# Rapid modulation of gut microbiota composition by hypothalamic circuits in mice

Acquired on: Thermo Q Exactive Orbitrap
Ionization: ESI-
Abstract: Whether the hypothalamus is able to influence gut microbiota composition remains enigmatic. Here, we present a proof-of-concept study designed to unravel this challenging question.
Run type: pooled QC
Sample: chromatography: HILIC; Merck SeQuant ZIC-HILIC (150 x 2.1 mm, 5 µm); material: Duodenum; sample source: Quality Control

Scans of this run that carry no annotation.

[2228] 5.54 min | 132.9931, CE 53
68.996; 100%
91.990; 15%
118.075; 10%

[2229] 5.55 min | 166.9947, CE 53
68.996; 100%
70.040; 22%
77.086; 28%
91.993; 75%

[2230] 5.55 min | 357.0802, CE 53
60.084; 62%
64.921; 67%
71.050; 70%
91.992; 100%
118.113; 85%
166.010; 74%
239.931; 86%

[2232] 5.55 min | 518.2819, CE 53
79.915; 11%
79.958; 19%
81.954; 76%
108.978; 17%
174.992; 14%
518.289; 100%

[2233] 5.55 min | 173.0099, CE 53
51.192; 50%
54.710; 48%
80.093; 62%
91.989; 100%
91.994; 68%
100.354; 61%

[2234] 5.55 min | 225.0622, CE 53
58.082; 35%
91.990; 100%
219.746; 50%
219.887; 54%
220.778; 51%

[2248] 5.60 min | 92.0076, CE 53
50.882; 93%
51.631; 81%
51.730; 77%
62.655; 87%
80.928; 93%
83.663; 100%

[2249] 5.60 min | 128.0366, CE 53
57.976; 14%
72.760; 14%
74.802; 15%
90.069; 15%
92.548; 16%
104.270; 18%
128.037; 100%

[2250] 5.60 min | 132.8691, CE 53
50.035; 9%
68.996; 100%
71.014; 9%
91.991; 8%
112.987; 16%
132.869; 55%

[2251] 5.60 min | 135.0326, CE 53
63.888; 38%
65.015; 60%
92.026; 100%
135.032; 55%

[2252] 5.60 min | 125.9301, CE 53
50.769; 63%
53.792; 89%
68.978; 67%
125.930; 100%

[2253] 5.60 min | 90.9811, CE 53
55.354; 96%
78.851; 100%

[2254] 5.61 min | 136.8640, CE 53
57.040; 40%
64.975; 39%
75.908; 36%
120.135; 50%
136.864; 100%

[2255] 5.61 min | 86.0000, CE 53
51.814; 82%
67.113; 100%

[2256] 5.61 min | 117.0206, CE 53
53.457; 66%
57.847; 69%
71.331; 87%
84.224; 68%
91.990; 75%
92.229; 73%
98.877; 100%

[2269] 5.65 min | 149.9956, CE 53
51.470; 26%
53.348; 26%
64.359; 25%
91.993; 52%
105.545; 30%
106.006; 60%
113.694; 28%
130.623; 31%
141.593; 27%
149.996; 100%

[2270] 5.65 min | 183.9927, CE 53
68.996; 100%
69.999; 59%
91.992; 9%
112.987; 7%
113.991; 20%

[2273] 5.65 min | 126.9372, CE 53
50.581; 23%
50.691; 23%
82.947; 100%
105.427; 23%
124.996; 24%

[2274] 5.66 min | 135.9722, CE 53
51.964; 42%
62.034; 52%
70.056; 59%
135.972; 100%

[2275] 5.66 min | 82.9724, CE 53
60.030; 87%
62.535; 89%
63.440; 73%
66.780; 100%

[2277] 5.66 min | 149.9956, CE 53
52.340; 72%
53.023; 63%
61.990; 88%
84.301; 75%
89.258; 91%
105.195; 89%
142.977; 100%

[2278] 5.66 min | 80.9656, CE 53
62.177; 11%
65.419; 13%
66.077; 12%
80.966; 100%

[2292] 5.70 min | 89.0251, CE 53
53.083; 3%
54.013; 3%
85.951; 4%
89.025; 100%

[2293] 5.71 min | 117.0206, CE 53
73.030; 100%
75.302; 9%
76.678; 12%
91.993; 38%

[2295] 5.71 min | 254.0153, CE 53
58.330; 5%
61.988; 100%
62.168; 6%
65.089; 6%
86.374; 6%
91.992; 8%
128.403; 7%
163.364; 8%
168.723; 7%
234.660; 8%

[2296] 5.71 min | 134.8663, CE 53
65.015; 23%
89.025; 13%
91.993; 12%
92.026; 32%
134.867; 100%

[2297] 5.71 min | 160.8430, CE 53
50.908; 47%
56.946; 46%
154.034; 57%
160.844; 100%

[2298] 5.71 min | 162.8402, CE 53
63.991; 64%
77.651; 78%
80.642; 72%
91.990; 82%
104.202; 71%
116.984; 81%
132.693; 100%

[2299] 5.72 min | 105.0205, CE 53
60.140; 29%
72.993; 44%
78.555; 38%
85.107; 38%
89.600; 37%
105.021; 100%

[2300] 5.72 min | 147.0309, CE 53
50.150; 59%
58.647; 56%
58.941; 60%
92.608; 61%
117.290; 64%
129.022; 100%
